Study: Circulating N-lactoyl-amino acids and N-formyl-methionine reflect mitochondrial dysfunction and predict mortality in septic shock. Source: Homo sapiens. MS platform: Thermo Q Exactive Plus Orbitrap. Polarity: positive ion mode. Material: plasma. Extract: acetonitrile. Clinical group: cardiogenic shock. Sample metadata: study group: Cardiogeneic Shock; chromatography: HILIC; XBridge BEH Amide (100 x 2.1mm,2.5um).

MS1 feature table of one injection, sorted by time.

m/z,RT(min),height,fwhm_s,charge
131.107,1.46,3.5e5,6,-
703.823,1.46,3.4e5,5,3
300.134,1.46,3.3e5,26,-
191.164,1.46,3.0e5,6,-
183.102,1.46,2.9e5,8,-
130.086,1.46,2.8e5,6,-
718.498,1.46,2.7e5,7,3
155.107,1.46,2.7e5,6,-
315.134,1.46,2.5e5,8,-
577.483,1.46,2.4e5,5,-
227.164,1.46,2.2e5,6,-
689.482,1.46,2.2e5,5,-
433.331,1.46,2.1e5,6,-
777.200,1.46,2.0e5,5,-
128.107,1.46,2.0e5,5,-
146.060,1.46,1.5e5,5,-
269.211,1.46,6.7e4,5,-
790.575,1.48,1.2e6,6,1
363.216,1.48,1.1e6,6,1
80.049,1.48,9.1e5,39,-
149.117,1.48,8.4e5,6,-
830.568,1.48,5.9e5,7,-
559.260,1.48,4.8e5,6,-
848.652,1.48,3.5e5,8,1
846.637,1.48,3.1e5,5,-
733.508,1.48,2.7e5,6,-
88.064,1.48,2.1e5,5,-
856.582,1.48,2.0e5,7,-
89.728,1.50,1.0e6,6,-
88.288,1.50,7.8e5,6,-
650.438,1.50,7.6e5,7,2
89.952,1.50,7.5e5,5,-
310.155,1.50,7.3e5,6,-
156.138,1.50,6.3e5,5,-
804.554,1.50,6.3e5,6,-
86.726,1.50,6.1e5,5,-
85.173,1.50,5.6e5,6,-
820.584,1.50,5.1e5,6,1
325.248,1.50,4.5e5,6,-
748.524,1.50,4.4e5,7,-
750.544,1.50,4.2e5,7,1
92.731,1.50,4.1e5,6,-
764.558,1.50,3.9e5,6,-
822.598,1.50,3.8e5,6,-
425.187,1.50,3.8e5,5,-
628.427,1.50,3.7e5,5,2
195.639,1.50,3.6e5,6,-
88.399,1.50,3.4e5,5,-
89.616,1.50,3.1e5,5,-
85.508,1.50,2.7e5,6,-
876.683,1.50,2.5e5,7,-
92.843,1.50,2.4e5,5,-
86.096,1.50,2.2e5,15,-
155.143,1.50,2.2e5,5,-
174.149,1.50,1.9e5,5,-
672.453,1.52,1.1e6,6,2
87.286,1.52,9.7e5,5,-
754.539,1.52,6.9e5,6,1
492.103,1.52,5.5e5,5,-
589.969,1.52,4.1e5,5,-
724.526,1.52,3.9e5,6,-
850.668,1.52,3.5e5,12,-
184.068,1.52,3.3e5,13,-
752.559,1.52,3.3e5,7,1
792.552,1.52,3.1e5,6,1
390.112,1.52,2.6e5,5,-
857.588,1.52,1.8e5,7,-
878.698,1.52,1.8e5,14,-
740.558,1.52,1.8e5,6,-
92.955,1.52,1.5e5,6,-
764.522,1.54,7.6e5,8,1
98.984,1.54,4.9e5,15,-
766.538,1.54,4.9e5,8,-
394.222,1.54,4.8e5,6,-
716.558,1.54,4.5e5,5,-
189.639,1.54,4.3e5,7,-
527.367,1.54,3.4e5,5,2
84.060,1.54,2.9e5,5,-
90.289,1.54,2.3e5,6,-
87.621,1.54,1.8e5,5,-
718.574,1.56,1.1e6,7,1
431.316,1.56,8.4e5,5,-
740.524,1.56,8.3e5,6,1
571.393,1.56,7.7e5,6,2
135.102,1.56,7.5e5,6,-
81.393,1.56,5.6e5,5,-
549.379,1.56,5.1e5,6,2
759.999,1.56,4.8e5,5,-
720.588,1.56,4.5e5,7,1
84.731,1.56,4.2e5,8,-
737.484,1.56,3.9e5,6,-
817.625,1.56,3.2e5,12,-
899.597,1.56,2.9e5,7,-
715.471,1.56,2.8e5,5,-
825.656,1.56,2.1e5,7,-
784.023,1.58,8.9e5,6,-
593.405,1.58,7.7e5,6,2
615.420,1.58,7.1e5,5,2
716.525,1.58,5.2e5,6,-
193.143,1.58,5.0e5,4,-
747.497,1.58,4.8e5,6,2
781.512,1.58,4.6e5,6,2
159.102,1.58,3.5e5,6,-
130.065,1.58,3.0e5,14,-
194.139,1.58,3.0e5,5,-
280.144,1.60,1.1e6,5,-
637.431,1.60,9.9e5,5,2
681.458,1.60,8.9e5,5,-
542.366,1.60,8.2e5,5,3
298.347,1.60,8.0e5,4,-
776.580,1.60,7.7e5,5,-
629.746,1.60,7.4e5,5,-
332.331,1.60,7.4e5,4,-
813.536,1.60,7.3e5,5,2
600.396,1.60,6.7e5,5,3
791.522,1.60,6.6e5,6,2
607.070,1.60,6.6e5,4,-
615.071,1.60,6.4e5,5,-
725.484,1.60,6.2e5,6,2
659.446,1.60,6.2e5,6,2
586.054,1.60,5.8e5,5,-
636.422,1.60,5.2e5,4,3
835.550,1.60,5.2e5,6,-
826.039,1.60,5.2e5,5,-
869.562,1.60,5.0e5,5,2
798.565,1.60,4.8e5,6,-
622.081,1.60,4.8e5,5,-
769.511,1.60,4.7e5,6,2
577.719,1.60,4.7e5,4,3
803.523,1.60,4.5e5,5,2
592.396,1.60,4.5e5,6,-
563.045,1.60,4.3e5,5,3
644.420,1.60,4.3e5,8,3
879.574,1.60,3.7e5,5,-
681.960,1.60,3.5e5,6,-
571.044,1.60,3.4e5,5,-
521.420,1.60,2.7e5,7,-
674.106,1.60,2.5e5,5,-
190.144,1.60,1.6e5,12,-
936.609,1.62,1.2e6,5,2
809.651,1.62,1.1e6,5,-
958.623,1.62,9.9e5,5,2
904.590,1.62,9.4e5,4,1
703.795,1.62,9.3e5,5,3
149.023,1.62,9.1e5,7,-
394.295,1.62,8.8e5,5,-
396.311,1.62,7.2e5,5,-
783.636,1.62,6.3e5,5,1
627.534,1.62,5.4e5,5,-
718.469,1.62,4.8e5,4,3
981.137,1.62,4.6e5,5,2
466.299,1.62,4.5e5,5,-
691.267,1.62,4.4e5,5,1
538.483,1.62,4.4e5,5,-
581.292,1.62,4.4e5,6,-
847.549,1.62,4.2e5,5,2
78.285,1.62,4.1e5,5,-
857.563,1.62,3.9e5,5,-
733.482,1.62,3.6e5,5,-
591.318,1.62,3.4e5,5,-
715.574,1.62,3.4e5,4,-
279.159,1.62,3.4e5,6,-
891.575,1.62,3.2e5,4,2
78.061,1.62,2.9e5,4,-
538.265,1.62,2.9e5,7,-
799.668,1.62,2.6e5,6,-
540.498,1.62,2.4e5,7,-
517.331,1.64,1.2e6,6,-
464.283,1.64,9.4e5,7,-
521.238,1.64,8.6e5,6,-
365.232,1.64,7.4e5,6,-
500.304,1.64,7.1e5,5,-
816.622,1.64,4.7e5,14,-
136.076,1.64,2.1e5,22,-
199.108,1.64,2.0e5,9,-
182.081,1.66,5.3e5,15,-
179.128,1.66,3.9e5,14,-
649.989,1.66,3.9e5,6,-
392.279,1.66,3.8e5,6,-
164.071,1.66,3.5e5,13,-
550.387,1.66,3.1e5,6,-
130.086,1.66,2.7e5,17,-
818.638,1.66,2.3e5,17,-
570.356,1.68,8.6e5,6,-
358.295,1.68,5.9e5,5,-
285.124,1.68,5.7e5,26,-
548.371,1.68,4.0e5,8,-
271.242,1.68,1.7e5,7,-
200.997,1.68,1.2e5,51,-
510.392,1.70,2.6e5,5,-
580.409,1.70,2.2e5,5,-
136.022,1.70,1.8e5,228,-
356.279,1.72,1.2e6,6,1
508.376,1.72,1.1e6,6,1
366.264,1.72,6.4e5,5,-
528.309,1.72,4.4e5,6,-
302.215,1.72,3.3e5,4,-
442.352,1.72,3.2e5,5,-
840.867,1.72,2.0e5,6,-
825.856,1.72,1.1e5,6,-
781.459,1.72,1.1e5,6,-
554.393,1.74,7.7e5,5,1
991.672,1.74,5.2e5,5,-
534.295,1.74,3.4e5,6,-
104.107,1.74,3.0e5,5,-
508.340,1.74,2.8e5,5,-
86.096,1.74,2.3e5,19,-
124.083,1.74,1.8e5,5,-
504.309,1.74,1.4e5,6,-
884.894,1.74,1.2e5,5,-
440.338,1.74,1.1e5,5,-
146.060,1.74,8.0e4,11,-
135.080,1.74,6.4e4,88,-
482.360,1.76,1.1e6,6,1
482.324,1.76,9.8e5,7,1
480.309,1.76,8.1e5,6,1
416.316,1.76,6.1e5,6,1
184.060,1.76,1.9e5,10,-
201.044,1.78,6.9e5,7,-
301.097,1.78,4.1e5,12,-
156.102,1.78,1.7e5,30,-
90.091,1.78,1.2e5,56,-
154.086,1.78,7.0e4,17,-
175.087,1.80,6.6e5,20,1
78.173,1.80,2.0e5,5,-
139.087,1.80,1.7e5,23,-
874.785,1.80,1.3e5,39,-
416.337,1.80,1.3e5,7,-
500.276,1.80,1.2e5,8,-
175.034,1.80,8.9e4,7,-
132.102,1.80,7.8e4,13,-
93.021,1.80,6.4e4,21,-
478.293,1.82,1.2e6,6,1
473.221,1.82,5.1e5,6,1
179.118,1.82,5.0e5,10,1
158.118,1.82,4.6e5,10,-
454.293,1.82,4.0e5,6,1
218.093,1.82,3.9e5,14,-
591.318,1.82,2.7e5,7,-
144.102,1.82,2.6e5,12,-
477.173,1.82,1.7e5,10,-
180.102,1.82,1.5e5,11,-
725.557,1.82,1.3e5,21,1
145.076,1.82,1.2e5,16,-
723.541,1.82,1.1e5,11,-
717.590,1.82,1.0e5,6,-
249.097,1.82,7.8e4,8,-
214.144,1.82,7.1e4,8,-
517.330,1.84,6.5e5,15,-
468.308,1.84,5.3e5,7,1
904.591,1.84,2.9e5,7,1
482.294,1.84,2.8e5,15,1
627.534,1.84,1.9e5,6,-
122.096,1.84,1.7e5,12,-
501.307,1.84,1.2e5,15,-
470.202,1.84,1.1e5,12,-
339.201,1.84,9.7e4,13,-
102.055,1.84,8.4e4,7,-
97.040,1.84,7.4e4,18,-
95.086,1.84,6.6e4,12,-
192.160,1.86,7.3e5,11,1
521.238,1.86,5.1e5,23,1
116.071,1.86,3.6e5,11,-
396.311,1.86,2.4e5,8,-
345.206,1.86,1.4e5,8,-
386.326,1.86,8.6e4,8,-
524.285,1.86,7.9e4,8,-
524.093,1.86,7.7e4,13,-
370.243,1.86,7.1e4,12,-
333.075,1.86,6.9e4,6,-
349.139,1.86,6.1e4,16,-
161.071,1.86,6.1e4,5,-
116.107,1.86,5.6e4,13,-
115.050,1.86,5.3e4,7,-
157.076,1.86,5.2e4,8,-
225.999,1.88,1.0e6,16,1
372.311,1.88,8.8e5,12,1
394.295,1.88,2.2e5,8,1
86.060,1.88,2.1e5,13,-
125.004,1.88,1.6e5,13,-
183.113,1.88,6.6e4,6,-
246.068,1.90,1.2e6,12,-
213.098,1.90,9.6e5,13,1
198.033,1.90,3.6e5,12,-
358.295,1.90,2.1e5,10,-
361.183,1.90,1.5e5,12,-
185.103,1.90,1.4e5,13,-
128.008,1.90,1.4e5,10,-
135.092,1.90,1.3e5,17,-
330.137,1.90,9.5e4,12,-
384.311,1.90,6.7e4,6,-
235.080,1.90,5.9e4,7,-
267.052,1.92,1.0e6,11,1
303.123,1.92,6.4e5,12,1
227.060,1.92,5.9e5,12,-
316.121,1.92,4.6e5,16,1
511.115,1.92,4.1e5,7,1
283.026,1.92,2.2e5,10,-
70.029,1.92,1.9e5,13,-
392.278,1.92,1.2e5,15,-
481.349,1.92,1.1e5,24,-
89.059,1.92,8.3e4,9,-
167.039,1.92,8.2e4,7,-
489.133,1.92,7.9e4,7,-
88.039,1.92,7.6e4,8,-
173.071,1.92,7.3e4,35,-
248.063,1.92,6.4e4,6,-
245.050,1.94,1.5e5,33,-
284.178,1.94,1.1e5,11,-
199.144,1.94,7.2e4,7,-
397.160,1.94,6.0e4,6,-
178.090,1.96,8.9e4,8,-
207.059,1.96,8.5e4,13,-
184.170,1.96,7.9e4,12,-
177.112,1.96,5.4e4,6,-
264.196,1.98,7.0e5,16,1
327.201,1.98,3.8e5,15,1
124.076,1.98,1.8e5,24,-
72.488,1.98,1.6e5,6,-
328.232,1.98,1.1e5,10,-
133.086,1.98,1.1e5,11,-
212.149,1.98,9.5e4,10,-
298.097,1.98,9.3e4,11,-
244.940,1.98,9.3e4,11,-
124.059,1.98,8.6e4,7,-
158.060,1.98,7.9e4,41,-
522.286,1.98,7.6e4,13,-
240.181,1.98,6.9e4,9,-
199.181,1.98,6.7e4,23,-
114.066,1.98,6.3e4,5,-
349.183,1.98,5.4e4,7,-
283.175,2.00,8.1e5,13,-
256.175,2.00,7.0e5,12,1
371.227,2.00,2.8e5,12,-
89.060,2.00,2.2e5,11,-
227.175,2.00,2.1e5,13,-
453.210,2.00,1.0e5,16,-
330.246,2.00,8.7e4,16,-
409.183,2.00,8.1e4,15,-
365.157,2.00,7.1e4,6,-
284.207,2.00,7.0e4,7,-
569.314,2.00,6.9e4,12,-
161.018,2.00,5.6e4,7,-
228.232,2.00,5.3e4,15,-
303.112,2.02,1.9e5,18,-
230.186,2.02,1.7e5,12,-
127.095,2.02,1.1e5,11,-
142.086,2.02,9.0e4,19,-
437.236,2.02,6.9e4,10,-
481.262,2.02,6.7e4,12,-
428.249,2.04,4.7e5,17,1
143.118,2.04,2.5e5,13,-
174.113,2.04,1.9e5,29,-
173.078,2.04,1.1e5,11,-
415.253,2.04,1.0e5,15,-
393.210,2.04,7.5e4,10,-
125.107,2.06,4.3e5,12,-
227.183,2.06,2.7e5,18,-
168.123,2.06,1.7e5,12,-
258.066,2.06,1.4e5,13,-
541.262,2.06,1.1e5,15,-
98.060,2.06,9.1e4,13,-
349.726,2.06,9.1e4,19,-
357.283,2.06,8.8e4,22,-
151.097,2.08,7.3e5,11,-
165.066,2.08,1.3e5,12,-
198.185,2.08,7.2e4,10,-
472.275,2.10,1.1e6,17,1
243.182,2.10,6.5e5,12,-
346.707,2.10,5.4e5,21,2
251.175,2.10,5.0e5,16,-
333.207,2.10,4.2e5,17,-
207.110,2.10,4.0e5,11,-
302.244,2.10,2.9e5,15,-
173.129,2.10,2.7e5,12,-
266.173,2.10,2.6e5,18,-
384.223,2.10,1.5e5,15,-
223.144,2.10,1.5e5,8,-
186.126,2.10,1.4e5,11,-
434.759,2.10,1.3e5,19,-
76.932,2.10,1.3e5,17,-
652.005,2.10,1.2e5,19,-
223.084,2.10,1.1e5,11,-
629.314,2.10,1.1e5,16,-
367.196,2.10,1.0e5,16,-
497.236,2.10,9.9e4,16,-
548.366,2.10,9.8e4,13,-
585.289,2.10,9.3e4,17,-
400.197,2.10,9.1e4,22,-
609.309,2.10,9.0e4,17,-
525.288,2.10,8.7e4,10,-
119.090,2.10,8.3e4,24,-
172.097,2.10,7.9e4,22,-
464.182,2.10,7.9e4,34,-
455.249,2.10,7.1e4,6,-
195.149,2.10,5.4e4,27,-
147.055,2.10,5.2e4,29,-
348.722,2.12,1.1e6,19,2
676.005,2.12,8.3e5,22,-
824.485,2.12,6.5e5,21,-
